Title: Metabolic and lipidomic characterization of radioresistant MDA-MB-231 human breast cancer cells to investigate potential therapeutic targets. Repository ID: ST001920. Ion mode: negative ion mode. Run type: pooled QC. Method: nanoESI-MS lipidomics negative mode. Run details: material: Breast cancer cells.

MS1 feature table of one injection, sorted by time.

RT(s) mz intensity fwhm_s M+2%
17 610.8 5.3e3 5 -
17 552.2 3.4e3 5 -
17 597.1 3.0e3 7 -
17 785.0 5.3e3 3 -
17 606.9 4.5e3 1 -
17 718.6 4.3e3 3 -
17 888.8 2.7e3 2 -
17 792.4 2.2e3 4 -
17 613.9 3.8e3 12 -
17 833.6 3.6e3 15 -
17 551.1 3.2e3 6 -
17 557.8 3.1e3 2 -
17 720.5 2.5e3 5 -
17 791.3 2.5e3 3 -
17 764.5 2.4e3 1 -
17 568.2 5.5e3 8 -
17 579.9 3.7e3 2 -
17 609.6 3.4e3 1 -
17 549.0 3.3e3 2 -
17 1040.4 3.2e3 5 -
17 864.5 3.0e3 6 -
17 556.2 2.8e3 4 -
17 591.6 2.7e3 3 -
17 618.5 2.6e3 2 -
17 582.7 5.7e3 2 -
17 608.1 5.4e3 7 -
17 612.8 5.1e3 13 -
17 550.1 3.7e3 7 -
17 631.0 3.1e3 4 -
17 1067.2 2.8e3 7 -
17 1061.7 2.5e3 6 -
18 789.6 4.4e3 3 -
18 613.0 3.7e3 1 -
18 831.7 3.2e3 14 -
18 524.1 2.3e3 1 -
18 1066.9 3.2e3 6 -
18 510.2 3.2e3 13 -
18 887.6 5.7e3 4 -
18 615.5 4.5e3 3 -
18 808.7 4.4e3 9 -
18 886.8 3.9e3 1 -
18 580.1 3.6e3 8 -
18 1038.3 3.1e3 4 -
18 1066.1 2.9e3 6 -
18 577.1 2.8e3 7 -
18 883.7 2.6e3 4 -
18 590.1 4.0e3 5 -
18 861.6 3.5e3 9 -
18 508.7 3.4e3 3 -
18 641.9 2.5e3 13 -
18 635.6 2.5e3 1 -
18 1014.6 2.4e3 10 -
18 622.2 2.4e3 14 -
18 865.4 2.3e3 2 -
18 567.1 5.2e3 14 -
18 721.6 2.8e3 6 -
18 1041.4 2.7e3 18 -
18 1088.7 2.5e3 5 -
18 1041.5 2.5e3 6 -
18 1036.5 2.2e3 8 -
18 607.0 5.2e3 11 -
18 624.0 2.5e3 12 -
18 791.4 2.2e3 5 -
18 599.7 3.2e3 11 -
18 766.5 2.7e3 1 -
18 599.1 2.5e3 3 -
19 509.0 5.3e3 13 -
19 568.3 4.8e3 1 -
19 592.1 4.6e3 3 -
19 595.5 3.4e3 1 -
19 775.9 2.4e3 2 -
19 785.0 5.0e3 7 -
19 549.6 3.1e3 4 -
19 764.4 2.5e3 6 -
19 746.6 2.3e3 4 -
19 578.0 5.4e3 4 -
19 886.6 5.3e3 4 -
19 863.6 4.2e3 3 -
19 589.7 2.9e3 1 -
19 591.7 2.4e3 1 -
19 511.9 2.4e3 5 -
19 593.6 4.6e3 1 -
19 567.3 4.4e3 2 -
19 886.2 3.4e3 1 -
19 634.2 3.2e3 5 -
19 640.0 2.8e3 3 -
19 723.5 2.2e3 2 -
19 580.2 4.3e3 7 -
19 613.6 3.6e3 6 -
19 809.0 2.9e3 3 -
19 568.9 2.8e3 8 -
19 722.6 2.6e3 5 -
19 864.9 2.3e3 1 -
19 538.3 5.1e3 5 -
19 614.3 3.5e3 4 -
19 783.9 3.3e3 6 -
19 638.7 2.2e3 1 -
19 810.6 3.0e3 9 -
19 558.0 3.0e3 3 -
20 576.1 4.2e3 9 -
20 835.6 4.1e3 1 -
20 588.9 3.7e3 4 -
20 816.5 3.3e3 4 -
20 655.9 2.4e3 3 -
20 766.5 3.0e3 4 -
20 838.4 2.8e3 8 -
20 595.2 5.4e3 6 -
20 579.0 2.9e3 3 -
20 1063.9 2.9e3 7 -
20 1061.1 2.4e3 3 -
20 789.1 5.7e3 12 -
20 718.6 4.2e3 2 -
20 556.6 3.5e3 7 -
20 806.2 3.0e3 3 -
20 636.7 2.6e3 17 -
20 1069.2 2.3e3 3 -
20 598.5 2.3e3 3 -
20 1042.8 2.2e3 1 -
20 807.4 5.6e3 5 -
20 886.6 5.2e3 3 -
20 819.5 3.8e3 3 -
20 864.6 3.3e3 9 -
20 630.7 3.1e3 6 -
20 831.5 2.8e3 10 -
20 635.3 2.2e3 7 -
20 534.3 4.9e3 4 -
20 559.9 4.4e3 7 -
20 581.0 3.6e3 7 -
20 588.8 3.0e3 5 -
20 792.4 2.7e3 5 -
20 1062.6 2.4e3 9 -
20 512.0 2.2e3 7 -
20 592.0 5.3e3 4 -
20 538.0 4.8e3 1 -
20 748.7 4.0e3 2 -
20 614.0 3.9e3 8 -
20 597.6 2.8e3 2 -
20 552.2 3.8e3 7 -
20 550.2 3.7e3 4 -
20 805.0 2.6e3 9 -
20 624.0 2.6e3 17 -
20 626.3 2.5e3 2 -
20 766.6 2.3e3 4 -
20 1010.2 2.2e3 1 -
20 1068.6 2.2e3 14 -
21 757.9 3.8e3 7 -
21 593.5 3.0e3 1 -
21 1012.4 2.4e3 5 -
21 605.9 2.3e3 1 -
21 820.4 2.6e3 3 -
21 846.4 2.4e3 8 -
21 1061.5 2.4e3 9 -
21 887.6 5.8e3 4 -
21 863.4 3.6e3 1 -
21 806.8 2.8e3 1 -
21 773.5 2.2e3 6 -
21 1087.9 2.2e3 4 -
21 592.8 3.3e3 7 -
21 595.2 5.3e3 8 -
21 593.3 4.2e3 6 -
21 719.5 2.9e3 4 -
21 576.1 4.0e3 9 -
21 776.6 3.1e3 16 -
21 762.5 3.0e3 4 -
21 640.0 2.9e3 7 -
21 508.4 2.9e3 8 -
21 533.9 2.8e3 6 -
21 608.1 5.3e3 7 -
21 612.1 4.9e3 3 -
21 550.0 3.6e3 2 -
21 809.7 3.6e3 12 -
21 598.0 2.7e3 1 -
21 830.9 2.5e3 7 -
21 773.6 2.3e3 7 -
21 1053.6 2.2e3 2 -
22 511.1 4.4e3 11 -
22 590.2 4.2e3 6 -
22 614.4 3.7e3 5 -
22 632.1 3.3e3 7 -
22 746.5 2.6e3 5 -
22 1087.2 2.3e3 6 -
22 759.4 5.3e3 10 -
22 758.2 4.5e3 9 -
22 863.6 4.4e3 5 -
22 597.2 3.6e3 13 -
22 551.1 3.3e3 4 -
22 632.9 3.0e3 10 -
22 589.4 2.8e3 2 -
22 762.0 2.7e3 1 -
22 510.0 2.7e3 6 -
22 1063.4 2.7e3 7 -
22 581.6 2.5e3 3 -
22 639.1 2.2e3 12 -
22 536.1 5.4e3 1 -
22 818.4 4.7e3 6 -
22 575.7 2.8e3 3 -
22 638.1 2.2e3 3 -
22 568.3 5.0e3 1 -
22 748.5 4.8e3 7 -
22 615.6 4.2e3 2 -
